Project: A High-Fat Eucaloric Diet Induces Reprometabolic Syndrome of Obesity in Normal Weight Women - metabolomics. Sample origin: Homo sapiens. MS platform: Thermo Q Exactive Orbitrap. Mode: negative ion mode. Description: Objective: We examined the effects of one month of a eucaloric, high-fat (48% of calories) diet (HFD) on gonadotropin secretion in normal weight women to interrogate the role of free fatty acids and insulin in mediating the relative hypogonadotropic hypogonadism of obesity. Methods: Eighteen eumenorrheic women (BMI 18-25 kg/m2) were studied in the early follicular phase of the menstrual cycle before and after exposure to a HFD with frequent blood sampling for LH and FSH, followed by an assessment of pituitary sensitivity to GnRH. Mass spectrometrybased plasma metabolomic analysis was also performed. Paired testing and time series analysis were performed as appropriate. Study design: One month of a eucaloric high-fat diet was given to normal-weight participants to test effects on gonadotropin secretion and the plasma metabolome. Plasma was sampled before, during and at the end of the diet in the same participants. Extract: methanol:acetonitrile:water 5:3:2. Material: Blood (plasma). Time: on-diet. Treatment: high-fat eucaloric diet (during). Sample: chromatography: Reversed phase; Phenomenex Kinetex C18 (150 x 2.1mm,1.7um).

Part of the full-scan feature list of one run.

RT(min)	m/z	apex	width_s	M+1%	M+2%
2.47	137.082	1.0e5	6	-	-
2.47	192.088	8.5e4	2	-	-
2.47	213.097	7.6e4	4	-	-
2.47	263.105	7.5e4	8	-	-
2.47	214.084	7.2e4	3	-	-
2.47	135.074	6.9e4	4	-	-
2.47	186.086	6.9e4	5	-	-
2.47	208.062	6.2e4	2	-	-
2.47	154.040	6.0e4	4	-	-
2.47	256.095	5.9e4	6	-	-
2.47	116.931	5.7e4	2	-	-
2.47	172.087	5.6e4	1	-	-
2.47	265.121	1.0e5	7	-	-
2.47	307.143	9.6e4	4	-	-
2.47	126.066	6.5e4	8	-	-
2.47	227.069	6.1e4	7	-	-
2.48	492.282	1.7e5	8	-	-
2.48	483.369	1.3e5	3	-	-
2.48	396.348	1.2e5	5	-	-
2.48	147.074	9.4e4	19	-	-
2.48	236.094	9.2e4	4	-	-
2.48	281.127	8.3e4	11	-	-
2.48	213.078	8.1e4	9	-	-
2.48	169.061	7.9e4	9	-	-
2.48	189.097	7.6e4	6	-	-
2.48	256.132	7.5e4	4	-	-
2.48	267.100	7.1e4	3	-	-
2.48	123.038	6.7e4	6	-	-
2.48	141.029	6.5e4	4	-	-
2.48	255.136	6.3e4	3	-	-
2.48	391.288	4.0e5	10	25	-
2.48	341.270	9.2e4	2	-	-
2.49	251.202	4.1e5	2	-	-
2.49	106.043	3.2e5	1	-	-
2.49	106.035	1.3e5	11	-	-
2.49	231.088	9.0e4	7	-	-
2.49	113.071	8.6e4	14	-	-
2.49	109.003	8.4e4	12	-	-
2.49	84.020	7.8e4	3	-	-
2.49	139.061	7.6e4	3	-	-
2.49	136.014	6.6e4	2	-	-
2.49	134.046	7.6e4	13	-	-
2.49	118.003	7.0e4	2	-	-
2.52	361.278	1.5e5	24	-	-
2.52	77.258	1.3e5	1	-	-
2.52	164.057	1.0e5	3	-	-
2.52	189.041	7.6e4	2	-	-
2.52	877.580	6.8e4	5	-	-
2.52	103.039	6.3e4	5	-	-
2.53	465.359	2.3e5	2	-	-
2.53	517.390	1.6e5	2	-	-
2.53	437.328	1.3e5	2	-	-
2.53	116.931	7.5e4	3	-	-
2.53	347.263	6.7e4	7	-	-
2.53	431.318	6.2e4	2	-	-
2.53	685.491	3.8e5	2	46	-
2.53	323.223	2.6e5	2	-	-
2.53	345.205	2.6e5	1	-	-
2.53	509.261	1.4e5	15	-	-
2.53	446.242	1.2e5	18	-	-
2.53	617.483	1.0e5	10	-	-
2.53	451.343	1.0e5	4	-	-
2.53	340.204	7.7e4	4	-	-
2.54	93.044	2.1e5	3	-	-
2.54	106.044	1.3e5	3	-	-
2.54	84.020	7.3e4	2	-	-
2.54	735.507	1.4e5	2	-	-
2.54	489.359	1.0e5	4	-	-
2.54	657.336	9.9e4	12	-	-
2.55	445.239	3.8e5	21	-	-
2.55	171.102	3.3e5	3	-	-
2.55	203.093	2.8e5	5	-	-
2.55	241.121	2.6e5	3	-	-
2.55	226.110	2.5e5	2	-	-
2.55	121.059	2.4e5	12	-	-
2.55	166.061	2.3e5	13	-	-
2.55	218.104	2.2e5	12	-	-
2.55	94.003	2.2e5	7	-	-
2.55	657.529	1.9e5	2	-	-
2.55	250.085	1.7e5	2	-	-
2.55	147.055	1.5e5	4	-	-
2.55	263.105	1.5e5	4	-	-
2.55	276.100	1.5e5	5	-	-
2.55	284.127	1.4e5	5	-	-
2.55	269.116	1.3e5	3	-	-
2.55	231.088	1.3e5	3	-	-
2.55	377.274	1.2e5	19	-	-
2.55	162.086	1.2e5	4	-	-
2.55	267.112	1.2e5	4	-	-
2.55	236.094	1.2e5	5	-	-
2.55	192.088	1.1e5	4	-	-
2.55	207.088	1.0e5	18	-	-
2.55	296.127	9.9e4	8	-	-
2.55	513.238	9.8e4	25	-	-
2.55	135.038	9.4e4	14	-	-
2.55	110.023	9.1e4	36	-	-
2.55	134.046	8.6e4	6	-	-
2.55	125.071	8.5e4	14	-	-
2.55	418.344	8.2e4	11	-	-
2.55	116.931	8.0e4	5	-	-
2.55	258.100	8.0e4	5	-	-
2.55	212.057	8.0e4	2	-	-
2.55	146.965	7.3e4	9	-	-
2.55	149.035	7.3e4	3	-	-
2.55	135.075	7.3e4	2	-	-
2.55	251.105	2.9e5	4	-	-
2.55	239.202	2.6e5	3	-	-
2.55	254.116	2.5e5	4	-	-
2.55	389.289	1.3e5	5	-	-
2.55	281.127	1.1e5	12	-	-
2.55	535.404	1.1e5	6	-	-
2.55	270.111	9.9e4	14	-	-
2.55	267.100	8.2e4	3	-	-
2.55	419.317	7.4e4	3	-	-
2.55	221.104	6.9e4	8	-	-
2.56	248.080	6.2e4	4	-	-
2.57	672.353	5.7e4	4	-	-
2.57	389.331	1.3e5	25	-	-
2.57	526.203	1.3e5	11	-	-
2.57	157.086	1.2e5	4	-	-
2.57	443.316	1.0e5	5	-	-
2.57	313.239	9.9e4	5	-	-
2.57	375.314	9.5e4	4	-	-
2.58	688.582	8.9e4	12	-	-
2.58	389.343	8.2e4	15	-	-
2.58	392.320	6.9e4	6	-	-
2.58	491.375	5.9e4	3	-	-
2.58	137.054	8.1e4	3	-	-
2.59	413.291	2.9e5	2	-	-
2.59	399.275	1.7e5	2	-	-
2.59	421.300	6.3e4	4	-	-
2.59	77.013	1.1e5	21	-	-
2.61	598.371	1.1e5	22	-	-
2.62	495.318	9.4e4	20	-	-
2.62	268.095	6.6e4	3	-	-
2.62	209.083	6.4e4	2	-	-
2.63	633.529	3.0e5	2	43	-
2.63	711.506	1.5e5	1	-	-
2.63	481.303	9.2e4	19	-	-
2.63	371.221	9.1e4	2	-	-
2.63	116.932	8.7e4	5	-	-
2.63	256.095	7.0e4	3	-	-
2.63	118.003	6.3e4	2	-	-
2.63	277.184	5.5e4	3	-	-
2.64	273.207	2.8e5	2	-	-
2.64	635.475	2.8e5	2	-	-
2.64	295.189	2.5e5	2	-	-
2.64	323.190	1.8e5	1	-	-
2.64	309.205	1.3e5	1	-	-
2.64	779.570	7.9e4	11	-	-
2.64	103.039	7.1e4	5	-	-
2.64	419.317	6.2e4	3	-	-
2.64	311.296	2.1e5	4	-	-
2.64	199.170	6.5e4	5	-	-
2.65	206.068	8.6e4	4	-	-
2.65	136.014	7.8e4	8	-	-
2.65	185.070	7.8e4	2	-	-
2.65	141.029	5.6e4	3	-	-
2.65	112.998	5.2e4	4	-	-
2.65	284.127	7.3e4	4	-	-
2.66	215.009	7.7e4	11	-	-
2.66	349.205	3.2e5	2	-	-
2.66	335.221	2.3e5	2	-	-
2.66	387.294	8.4e4	29	-	-
2.67	106.036	3.3e5	4	-	-
2.67	239.060	2.6e5	2	-	-
2.67	229.121	2.0e5	3	-	-
2.67	279.112	1.8e5	8	-	-
2.67	192.077	1.8e5	25	-	-
2.67	242.105	1.7e5	8	-	-
2.67	145.059	1.4e5	7	-	-
2.67	147.075	1.2e5	3	-	-
2.67	164.057	1.2e5	9	-	-
2.67	190.109	1.1e5	9	-	-
2.67	137.082	1.0e5	8	-	-
2.67	258.100	9.8e4	8	-	-
2.67	245.116	9.6e4	21	-	-
2.67	227.069	9.0e4	4	-	-
2.67	123.038	8.9e4	6	-	-
2.67	795.575	7.3e4	5	-	-
2.67	177.041	1.1e5	8	-	-
2.67	135.894	8.8e4	3	-	-
2.68	136.890	2.2e5	4	-	-
2.68	392.283	1.8e5	12	-	-
2.68	509.362	1.5e5	15	42	-
2.68	511.400	1.2e5	2	-	-
2.68	148.087	1.0e5	14	-	-
2.68	877.580	8.5e4	6	-	-
2.69	439.343	1.4e5	2	-	-
2.69	134.046	1.0e5	2	-	-
2.69	207.088	1.0e5	17	-	-
2.69	115.919	7.7e4	2	-	-
2.69	220.084	7.5e4	7	-	-
2.69	103.039	7.4e4	6	-	-
2.70	292.131	1.7e5	2	-	-
2.70	116.923	1.4e5	7	-	-
2.70	236.094	1.3e5	5	-	-
2.70	421.333	9.0e4	4	-	-
2.71	361.236	4.1e5	2	-	-
2.71	581.456	3.3e5	2	-	-
2.71	176.093	3.2e5	6	-	-
2.71	67.726	2.1e5	1	-	-
2.71	366.269	1.9e5	8	-	-
2.71	315.210	1.9e5	2	-	-
2.71	242.116	1.9e5	3	-	-
2.71	753.626	1.9e5	3	48	-
2.71	268.131	1.8e5	2	-	-
2.71	129.045	1.5e5	3	-	-
2.71	536.381	1.3e5	8	-	-
2.71	419.151	1.3e5	2	-	-
2.71	337.192	1.2e5	2	-	-
2.71	214.084	1.2e5	9	-	-
2.71	112.039	9.1e4	14	-	-
2.71	143.070	6.5e4	7	-	-
2.71	364.211	1.2e5	2	-	-
2.72	179.093	1.3e5	10	-	-
2.72	126.030	1.2e5	4	-	-
2.72	192.088	1.1e5	6	-	-
2.72	224.094	4.0e5	6	-	-
2.72	155.035	3.9e5	2	-	-
2.72	147.030	3.8e5	2	-	-
2.72	204.088	3.8e5	2	-	-
2.72	214.073	3.7e5	2	-	-
2.72	164.046	3.7e5	3	-	-
2.72	115.014	3.5e5	2	-	-
2.72	240.100	3.4e5	2	-	-
2.72	115.029	3.2e5	2	-	-
2.72	170.046	3.2e5	2	-	-
2.72	264.100	3.1e5	2	-	-
2.72	215.105	3.0e5	2	-	-
2.72	81.044	2.9e5	14	-	-
2.72	201.078	2.8e5	6	-	-
2.72	197.083	2.8e5	2	-	-
2.72	230.104	2.7e5	6	-	-
2.72	131.043	2.7e5	2	-	-
2.72	228.089	2.7e5	12	-	-
2.72	223.073	2.6e5	2	-	-
2.72	182.046	2.5e5	2	-	-
2.72	117.044	2.5e5	2	-	-
2.72	174.066	2.2e5	2	-	-
2.72	238.085	2.2e5	2	-	-
2.72	176.057	2.2e5	6	-	-
2.72	173.057	2.0e5	6	-	-
2.72	189.089	2.0e5	2	-	-
2.72	241.084	1.9e5	6	-	-
2.72	139.050	1.9e5	25	-	-
2.72	291.111	1.8e5	5	-	-
2.72	131.060	1.7e5	2	-	-
2.72	195.067	1.7e5	2	-	-
2.72	170.071	1.7e5	8	-	-
2.72	190.062	1.5e5	6	-	-
2.72	307.143	1.4e5	7	-	-
2.72	215.093	1.4e5	10	-	-
2.72	152.082	1.3e5	2	-	-
2.72	218.068	1.3e5	6	-	-
2.72	118.003	1.3e5	6	-	-
2.72	268.095	1.3e5	1	-	-
2.72	244.084	1.1e5	20	-	-
2.72	215.068	1.1e5	6	-	-
2.72	102.008	9.4e4	4	-	-
2.73	463.343	1.3e5	5	-	-
2.73	116.034	7.3e4	15	-	-
2.73	149.035	5.8e4	3	-	-
2.76	111.038	6.4e4	3	-	-
2.76	224.094	3.8e5	5	-	-
2.76	255.100	2.7e5	2	-	-
2.76	226.110	2.3e5	5	-	-
2.76	280.132	2.2e5	2	-	-
2.76	199.098	1.8e5	3	-	-
2.76	208.062	1.7e5	1	-	-
2.76	240.089	1.6e5	11	-	-
2.76	190.109	1.4e5	6	-	-
2.76	292.132	1.4e5	11	-	-
2.76	307.143	1.4e5	5	-	-
2.76	268.095	1.2e5	11	-	-
2.76	267.100	1.1e5	2	-	-
2.76	213.078	1.1e5	10	-	-
2.76	238.110	9.9e4	4	-	-
2.76	281.127	9.7e4	5	-	-
2.76	273.111	9.2e4	4	-	-
2.76	217.120	8.7e4	2	-	-
2.77	617.483	8.4e4	7	-	-
2.77	116.923	2.1e5	4	-	-
2.77	511.401	6.8e4	3	-	-
2.77	126.066	6.6e4	5	-	-
2.78	571.513	2.7e5	2	37	-
2.78	835.533	7.6e4	3	-	-
2.78	375.314	7.6e4	3	-	-
2.78	146.965	6.6e4	5	-	-
2.78	217.854	6.6e4	2	-	-
2.78	117.932	6.4e4	3	-	-
2.78	378.293	1.6e5	27	-	-
2.78	557.458	9.5e4	6	-	-
2.78	182.950	6.4e4	3	-	-
2.79	817.580	5.4e4	2	-	-
2.80	614.359	1.6e5	7	-	-
2.80	598.371	1.5e5	12	-	-
2.80	160.934	1.3e5	15	-	-
2.80	521.390	1.3e5	7	-	-
2.80	891.596	1.2e5	12	-	-
2.80	587.340	1.1e5	14	-	-
2.80	377.274	9.2e4	7	-	-
2.80	144.922	8.4e4	4	-	-
2.80	831.675	8.2e4	5	-	-
2.80	724.529	7.8e4	3	-	-
2.80	405.304	7.5e4	7	-	-
2.80	139.069	7.5e4	2	-	-
2.80	171.138	6.9e4	4	-	-
2.80	137.939	6.9e4	5	-	-
2.80	127.014	6.7e4	3	-	-
2.80	93.824	5.6e4	7	-	-
2.80	367.262	2.9e5	21	-	-
2.80	392.309	2.6e5	28	-	-
2.80	216.853	2.4e5	13	-	-
2.80	687.579	1.8e5	14	64	-
2.80	97.328	9.3e4	35	-	-
2.80	418.344	8.9e4	7	-	-
2.80	414.305	8.1e4	3	-	-
2.80	421.333	7.0e4	2	-	-
2.80	672.353	6.7e4	9	-	-
2.80	465.307	6.2e4	3	-	-
2.81	253.121	2.6e5	3	-	-
2.81	246.100	1.4e5	17	-	-
2.81	235.074	1.2e5	3	-	-
2.81	154.040	1.0e5	5	-	-
2.81	284.127	1.0e5	5	-	-
2.81	296.127	9.1e4	5	-	-
2.81	253.104	7.7e4	3	-	-
2.82	415.307	2.8e5	3	-	-
2.82	401.291	1.6e5	3	-	-
2.82	106.036	3.1e5	7	-	-
2.82	169.061	7.6e4	8	-	-
2.83	701.595	2.2e5	16	-	-
2.83	112.998	1.0e5	7	-	-
2.83	102.008	9.4e4	4	-	-
2.84	375.269	1.4e5	29	-	-
2.84	403.325	1.9e5	19	-	-
2.84	351.203	1.2e5	14	-	-
2.84	449.295	1.1e5	28	-	-
2.84	785.671	1.1e5	12	-	-
2.84	922.491	8.9e4	8	-	-
2.84	752.559	7.8e4	2	-	-
2.84	669.299	7.0e4	4	-	-
2.84	392.320	6.6e4	4	-	-
2.85	702.597	1.3e5	12	-	-
2.85	778.564	1.2e5	15	-	-
2.85	149.054	1.3e5	20	-	-
2.85	151.070	9.6e4	8	-	-
2.85	147.074	9.1e4	4	-	-
2.85	101.023	8.5e4	11	-	-
2.85	117.027	7.5e4	4	-	-
2.85	220.084	6.6e4	3	-	-
2.85	87.044	5.6e4	4	-	-
2.86	119.060	3.6e5	11	-	-
2.86	264.100	2.9e5	6	-	-
2.86	201.078	2.8e5	6	-	-
2.86	178.061	2.7e5	12	-	-
2.86	202.109	2.1e5	6	-	-
2.86	131.060	1.5e5	11	-	-
2.86	217.073	1.5e5	12	-	-
2.86	267.100	1.1e5	6	-	-
2.86	137.082	1.1e5	12	-	-
2.86	332.138	1.0e5	5	-	-
2.86	230.068	9.3e4	7	-	-
2.86	213.097	8.4e4	3	-	-
2.86	212.069	8.1e4	7	-	-
2.86	265.096	7.7e4	3	-	-
2.86	284.127	7.4e4	2	-	-
2.86	149.082	3.3e5	6	-	-
2.86	116.923	2.7e5	9	-	-
2.86	241.121	2.2e5	4	-	-
2.86	263.105	8.9e4	3	-	-
2.86	185.070	7.8e4	5	-	-
2.86	148.087	7.7e4	4	-	-
2.86	217.120	6.7e4	4	-	-
2.86	209.083	6.3e4	3	-	-
2.88	290.116	1.0e5	9	-	-
2.88	389.283	1.9e5	32	-	-
2.88	415.322	1.2e5	2	-	-
2.89	375.319	1.2e5	4	-	-
2.89	779.571	1.2e5	13	-	-
2.89	375.314	9.3e4	4	-	-
2.89	192.088	8.2e4	5	-	-
2.89	521.389	7.9e4	3	-	-
2.89	168.077	9.6e4	9	-	-
2.89	106.003	9.1e4	2	-	-
2.89	121.003	8.7e4	4	-	-
2.89	144.019	8.3e4	4	-	-
2.89	206.076	8.3e4	4	-	-
2.89	367.358	8.2e4	4	-	-
2.90	341.270	1.5e5	2	-	-
2.90	140.985	1.4e5	12	-	-
2.90	877.580	1.0e5	2	-	-
2.90	117.931	9.3e4	2	-	-
2.90	207.105	8.2e4	8	-	-
2.90	802.562	8.9e4	4	-	-
2.91	777.564	2.6e5	15	-	-
2.91	218.104	2.5e5	6	-	-
2.91	389.288	1.4e5	6	-	-
2.91	144.043	1.3e5	6	-	-
